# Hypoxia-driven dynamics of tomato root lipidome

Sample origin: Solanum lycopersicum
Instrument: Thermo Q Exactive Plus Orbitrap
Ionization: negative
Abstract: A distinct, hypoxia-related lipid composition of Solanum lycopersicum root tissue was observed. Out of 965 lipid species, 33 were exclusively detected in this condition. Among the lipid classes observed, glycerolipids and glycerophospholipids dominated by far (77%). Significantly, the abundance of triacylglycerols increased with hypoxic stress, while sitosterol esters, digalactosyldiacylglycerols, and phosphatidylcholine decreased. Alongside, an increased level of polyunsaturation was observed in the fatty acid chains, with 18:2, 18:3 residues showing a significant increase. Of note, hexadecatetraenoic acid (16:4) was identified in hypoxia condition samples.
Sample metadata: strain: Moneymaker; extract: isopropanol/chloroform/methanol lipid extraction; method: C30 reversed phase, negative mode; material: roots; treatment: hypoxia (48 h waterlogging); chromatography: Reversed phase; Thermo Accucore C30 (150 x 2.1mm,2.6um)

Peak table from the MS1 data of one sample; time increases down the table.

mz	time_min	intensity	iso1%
215.0840	1.20	2.1e5	-
168.8353	1.20	1.8e5	-
172.8292	1.20	1.5e5	-
169.8625	1.20	1.4e5	-
363.2027	1.20	1.4e5	-
160.8409	1.20	1.2e5	-
278.0253	1.20	1.2e5	-
397.1479	1.20	1.1e5	-
305.9698	1.20	1.1e5	-
132.8989	1.20	1.0e5	-
171.8596	1.20	9.9e4	-
162.8380	1.20	9.5e4	-
359.2077	1.20	9.4e4	-
169.8332	1.20	9.2e4	-
412.0839	1.20	8.5e4	-
137.8906	1.20	7.3e4	-
293.1008	1.20	6.7e4	-
150.8884	1.20	5.3e4	-
255.1602	1.23	4.2e5	16
369.1531	1.23	3.6e5	18
179.8914	1.23	3.6e5	-
205.8391	1.23	3.4e5	-
207.8362	1.23	3.2e5	-
314.7660	1.23	2.5e5	-
237.1494	1.23	2.3e5	-
312.7691	1.23	2.0e5	-
167.8332	1.23	1.3e5	-
688.3703	1.23	1.2e5	-
148.9177	1.23	1.2e5	-
181.8885	1.23	1.1e5	-
209.8333	1.23	1.1e5	-
509.1639	1.23	1.1e5	-
277.8750	1.23	9.1e4	-
441.1772	1.23	7.6e4	-
293.1398	1.23	6.5e4	-
217.8651	1.23	5.7e4	-
180.8916	1.23	5.5e4	-
134.8637	1.23	5.3e4	-
334.1656	1.26	2.6e5	-
163.8964	1.26	2.2e5	-
293.8699	1.26	1.5e5	-
215.8680	1.26	1.0e5	-
539.1099	1.26	1.0e5	-
540.1168	1.26	8.5e4	-
132.8667	1.26	8.5e4	-
173.8682	1.26	8.4e4	-
789.3816	1.26	7.4e4	-
295.8668	1.26	6.3e4	-
493.1049	1.26	5.7e4	-
552.1758	1.26	5.7e4	-
175.8653	1.26	5.6e4	-
144.9157	1.26	5.3e4	-
293.2124	1.28	8.8e4	-
322.7978	1.28	7.1e4	-
165.8935	1.28	6.7e4	-
279.1637	1.28	6.1e4	-
193.9307	1.31	5.8e4	-
146.9223	1.34	1.6e5	-
102.9304	1.34	7.0e4	-
148.9379	1.36	7.5e4	-
131.9144	1.38	3.8e5	-
113.0231	1.38	1.2e5	-
112.9809	1.38	9.4e4	-
481.2023	1.38	8.1e4	-
396.0880	1.38	5.4e4	-
213.9102	1.43	5.9e4	-
117.9177	1.45	4.2e5	-
199.8504	1.45	3.7e5	18
101.9400	1.45	3.5e5	-
190.9275	1.45	2.4e5	-
257.9085	1.45	2.1e5	-
147.9200	1.45	1.7e5	-
226.9781	1.45	1.5e5	-
353.2005	1.45	1.3e5	14
258.0568	1.45	1.3e5	-
286.0516	1.45	1.1e5	-
315.2541	1.45	8.5e4	-
115.9149	1.45	8.2e4	-
213.9182	1.45	6.9e4	-
241.9133	1.45	6.7e4	-
267.1532	1.45	6.5e4	-
334.0515	1.45	5.7e4	-
100.9245	1.47	3.8e5	-
305.0487	1.47	1.9e5	-
134.9205	1.47	1.2e5	-
267.1966	1.54	6.3e4	-
261.9142	1.54	5.3e4	-
297.1708	1.56	8.4e4	-
249.9780	1.56	5.5e4	-
115.8787	1.58	8.6e4	-
144.8650	1.58	8.2e4	-
206.9721	1.58	8.2e4	-
397.2266	1.58	7.9e4	-
562.3151	1.59	1.3e5	37
295.2279	1.59	7.2e4	-
235.9258	1.61	1.9e5	-
249.1495	1.61	1.2e5	18
688.3740	1.61	1.1e5	-
215.8455	1.61	5.5e4	-
121.0281	1.62	2.3e5	-
134.9205	1.62	1.4e5	-
316.0620	1.64	2.4e5	16
117.9177	1.65	4.2e5	-
115.9605	1.65	9.7e4	-
229.1806	1.66	6.2e4	-
279.1636	1.68	5.9e4	-
144.9161	1.70	1.1e5	-
113.0225	1.70	1.0e5	-
309.1743	1.70	2.6e5	19
271.0644	1.72	2.3e5	11
134.9206	1.72	1.9e5	-
474.2627	1.72	1.7e5	27
380.0933	1.72	9.6e4	-
144.9270	1.72	9.2e4	-
151.9878	1.72	7.2e4	-
346.1450	1.72	6.2e4	-
145.9256	1.74	2.1e5	-
101.9227	1.74	1.6e5	-
291.2003	1.74	1.5e5	-
351.0907	1.74	1.2e5	-
397.2265	1.74	6.8e4	-
128.9272	1.74	5.9e4	-
243.1964	1.74	5.6e4	-
160.9173	1.75	3.0e5	-
144.8661	1.76	9.9e4	-
112.9808	1.76	9.5e4	-
158.9808	1.76	7.6e4	-
158.9097	1.76	7.4e4	-
132.9146	1.76	6.4e4	-
116.8862	1.76	5.5e4	-
144.9175	1.77	1.1e5	-
116.9237	1.77	7.8e4	-
159.0408	1.79	5.7e4	-
160.9728	1.80	3.9e5	-
221.1543	1.80	2.1e5	-
291.1604	1.80	1.7e5	-
353.2005	1.80	1.5e5	-
112.9801	1.80	9.3e4	-
128.9272	1.80	6.9e4	-
299.1501	1.80	5.6e4	-
116.9306	1.80	5.5e4	-
102.9305	1.81	1.1e5	-
191.9244	1.81	5.5e4	-
130.9277	1.83	2.8e5	-
160.9782	1.83	1.4e5	-
115.8788	1.83	1.1e5	-
144.8656	1.83	9.9e4	-
112.9452	1.83	9.4e4	-
293.2121	1.83	9.2e4	-
158.9813	1.83	7.8e4	-
158.9899	1.83	6.7e4	-
116.9315	1.83	6.3e4	-
271.2280	1.83	6.1e4	-
146.9265	1.84	2.1e5	-
115.9236	1.84	1.2e5	-
158.9676	1.84	6.3e4	-
187.9410	1.84	5.7e4	-
421.2267	1.87	7.4e4	28
193.9308	1.88	5.4e4	-
146.9207	1.89	4.3e5	-
117.9238	1.89	1.6e5	-
187.9259	1.89	1.6e5	-
171.9460	1.89	1.5e5	-
115.9590	1.89	1.2e5	14
113.0230	1.89	9.8e4	-
330.0777	1.89	6.4e4	-
112.9462	1.89	6.1e4	-
143.9357	1.89	5.6e4	-
116.9676	1.89	5.6e4	-
115.9154	1.91	8.5e4	-
100.9245	1.95	4.4e5	-
101.9400	1.95	3.4e5	-
565.3342	1.95	1.7e5	-
190.9204	1.96	2.9e5	-
146.9222	2.00	1.8e5	-
115.9151	2.01	8.7e4	-
116.9234	2.01	7.0e4	-
112.9809	2.01	6.4e4	-
144.8662	2.05	8.3e4	-
305.2158	2.05	8.1e4	-
115.8793	2.05	7.7e4	-
112.9803	2.05	7.0e4	-
526.3150	2.08	7.6e4	-
193.9309	2.09	6.0e4	-
144.9164	2.10	9.5e4	-
144.9793	2.10	7.8e4	-
113.0231	2.10	6.6e4	-
148.9379	2.11	8.7e4	-
129.9351	2.12	6.0e4	-
144.8662	2.13	7.7e4	-
131.9144	2.16	4.0e5	-
100.9245	2.16	3.8e5	-
115.9152	2.16	8.4e4	-
115.8792	2.17	8.4e4	-
193.9308	2.19	6.1e4	-
438.2627	2.20	6.7e4	-
129.9351	2.20	5.3e4	-
114.9327	2.21	3.4e5	-
113.0232	2.21	5.8e4	-
131.9144	2.22	4.2e5	-
100.9245	2.22	4.2e5	-
250.1448	2.22	1.5e5	19
144.9169	2.22	9.3e4	-
146.9376	2.23	7.5e4	-
121.0281	2.25	2.7e5	10
119.9230	2.25	1.0e5	-
117.9177	2.27	3.8e5	-
163.8964	2.27	1.8e5	-
383.1866	2.27	1.3e5	-
144.9790	2.27	9.1e4	12
132.9146	2.27	5.3e4	-
293.8698	2.28	7.0e4	-
279.0722	2.29	4.0e5	-
181.8885	2.29	6.1e4	-
163.0239	2.29	6.0e4	-
135.8936	2.29	5.7e4	-
221.0815	2.30	7.4e4	21
115.9153	2.31	8.6e4	-
194.9292	2.32	9.7e4	-
165.8935	2.32	5.3e4	-
251.0407	2.33	9.6e4	-
117.9238	2.34	1.1e5	-
146.9222	2.36	2.0e5	-
144.9167	2.36	1.1e5	-
112.9803	2.36	5.7e4	-
115.8796	2.37	8.7e4	-
144.8667	2.37	8.2e4	-
112.9457	2.37	5.6e4	-
144.9166	2.42	9.8e4	-
118.9314	2.42	6.9e4	-
115.9605	2.42	6.7e4	-
113.0236	2.42	5.7e4	-
144.9788	2.45	8.1e4	-
100.9245	2.47	4.2e5	-
130.9277	2.47	2.0e5	-
115.9154	2.47	8.4e4	-
193.9308	2.49	6.6e4	-
339.2000	2.51	2.5e5	23
100.9245	2.51	4.1e5	-
337.2056	2.51	6.4e4	-
483.2728	2.51	5.3e4	-
112.9460	2.55	5.6e4	-
144.9793	2.57	8.1e4	-
115.9604	2.58	7.4e4	-
344.0933	2.59	2.4e5	21
130.9277	2.59	1.9e5	-
299.0956	2.59	9.0e4	-
112.9809	2.59	5.9e4	-
131.9144	2.60	4.0e5	-
115.9155	2.62	8.3e4	-
241.9134	2.63	1.3e5	-
193.9308	2.63	5.3e4	-
130.9277	2.65	1.6e5	-
144.9169	2.65	9.9e4	-
112.9801	2.65	6.5e4	-
100.9245	2.69	3.6e5	-
115.9606	2.69	5.9e4	-
115.8783	2.72	8.0e4	-
144.8649	2.72	7.7e4	-
117.9177	2.73	3.5e5	-
114.9327	2.74	3.5e5	-
130.9277	2.74	2.2e5	-
342.8550	2.74	1.7e5	-
566.3464	2.74	1.5e5	33
341.8573	2.74	1.4e5	-
174.9254	2.74	1.1e5	-
115.9151	2.74	8.7e4	-
287.9036	2.74	8.1e4	-
129.9351	2.74	7.5e4	-
343.8525	2.74	6.2e4	-
131.9144	2.76	3.9e5	-
115.9593	2.76	9.3e4	-
144.9782	2.76	8.7e4	-
113.0229	2.76	8.4e4	-
171.9308	2.76	5.7e4	-
101.9227	2.77	1.2e5	-
115.9153	2.80	9.1e4	-
100.9245	2.81	4.1e5	-
117.9177	2.81	3.8e5	-
101.9323	2.81	3.4e5	-
116.9237	2.81	5.8e4	-
196.9212	2.82	1.2e5	-
148.9379	2.82	8.0e4	-
102.9305	2.82	7.4e4	-
193.9308	2.82	6.6e4	-
115.8795	2.84	8.4e4	-
112.9451	2.84	5.7e4	-
478.2939	2.86	7.4e4	-
117.9177	2.89	3.6e5	-
147.9200	2.89	1.4e5	-
144.9168	2.89	1.1e5	-
115.9156	2.89	9.3e4	-
115.9597	2.89	8.4e4	-
117.9238	2.90	1.1e5	-
146.9302	2.90	1.1e5	-
112.9808	2.91	5.7e4	-
156.9800	2.97	1.8e5	-
112.9460	2.97	5.3e4	-
572.3841	2.98	1.1e5	-
100.9245	2.99	4.2e5	-
130.9277	2.99	1.9e5	-
115.9151	2.99	1.0e5	-
444.1246	2.99	7.5e4	42
144.9165	3.00	1.1e5	-
144.9795	3.00	8.4e4	-
191.9188	3.00	8.2e4	-
113.0228	3.00	7.2e4	-
112.9803	3.00	6.3e4	-
100.9245	3.02	3.9e5	-
129.0544	3.03	1.2e5	-
114.9327	3.05	3.0e5	-
484.3316	3.07	1.7e5	-
112.9803	3.07	5.7e4	-
115.9589	3.08	6.2e4	-
134.8934	3.10	4.0e5	-
100.9245	3.10	3.8e5	9
117.9177	3.10	3.4e5	-
200.8508	3.10	1.1e5	-
115.9595	3.10	8.0e4	-
113.0231	3.10	7.8e4	-
144.9781	3.10	7.3e4	-
116.9237	3.15	5.6e4	-
321.2106	3.16	3.5e5	19
213.9181	3.18	1.8e5	-
144.8655	3.18	8.0e4	-
199.8504	3.19	4.4e5	-
100.9245	3.19	4.0e5	-
130.9277	3.19	2.0e5	-
144.9167	3.19	9.8e4	-
131.9144	3.19	4.2e5	-
117.9177	3.19	3.3e5	-
258.9084	3.19	6.6e4	-
219.1638	3.21	5.4e4	-
554.3464	3.24	2.9e5	29
119.9306	3.24	6.5e4	-
115.9153	3.25	6.6e4	-
181.8886	3.25	6.5e4	-
100.9245	3.27	3.8e5	-
146.9376	3.27	7.7e4	-
134.8934	3.28	4.3e5	-
128.9273	3.28	6.3e4	-
179.8914	3.29	1.7e5	-
144.9790	3.29	7.7e4	-
114.9327	3.30	3.1e5	-
115.9151	3.30	8.1e4	-
115.9607	3.31	5.5e4	-
130.9277	3.33	1.7e5	-
466.2939	3.34	2.1e5	-
115.9595	3.34	7.4e4	-
113.0231	3.34	7.1e4	-
115.9153	3.35	6.8e4	-
371.8858	3.35	6.4e4	-
144.9168	3.36	8.4e4	-
144.8667	3.36	6.7e4	-
131.9144	3.38	3.4e5	-
467.2972	3.38	5.9e4	19
100.9245	3.41	3.7e5	-
158.9771	3.45	6.5e4	-
147.9200	3.47	1.6e5	-
115.9154	3.47	7.3e4	-
100.9245	3.50	4.4e5	-
117.9177	3.50	3.5e5	-
101.9323	3.50	3.2e5	-
130.9277	3.50	2.0e5	-
304.8985	3.50	1.5e5	-
148.9379	3.50	7.3e4	-
131.9144	3.51	3.8e5	-
134.9205	3.51	1.2e5	-
115.9150	3.51	7.9e4	-
193.9308	3.51	6.5e4	20
144.9163	3.51	9.0e4	-
115.9600	3.54	7.7e4	-
117.9237	3.55	8.6e4	-
130.9277	3.57	1.8e5	-
148.9379	3.61	7.6e4	-
100.9245	3.62	4.0e5	-
117.9177	3.62	3.6e5	-
115.9590	3.63	7.0e4	-
113.0227	3.63	6.2e4	-
101.9400	3.65	2.7e5	-
156.9800	3.65	1.8e5	-
144.9164	3.65	9.4e4	-
115.9151	3.65	8.1e4	-
112.9803	3.65	5.3e4	-
100.9245	3.66	3.8e5	-
117.9177	3.66	3.6e5	-
144.8659	3.66	8.4e4	-
193.9307	3.66	5.5e4	-
159.9746	3.67	3.8e5	-
115.8791	3.67	8.2e4	-
148.9379	3.67	7.6e4	-
102.9306	3.67	6.9e4	-
115.9605	3.71	7.1e4	-
128.9272	3.72	7.1e4	-
135.8936	3.73	6.2e4	-
136.8904	3.74	1.8e5	-
293.8698	3.74	7.7e4	-
100.9245	3.75	3.4e5	-
279.0722	3.75	2.9e5	14
293.1760	3.75	2.0e5	14
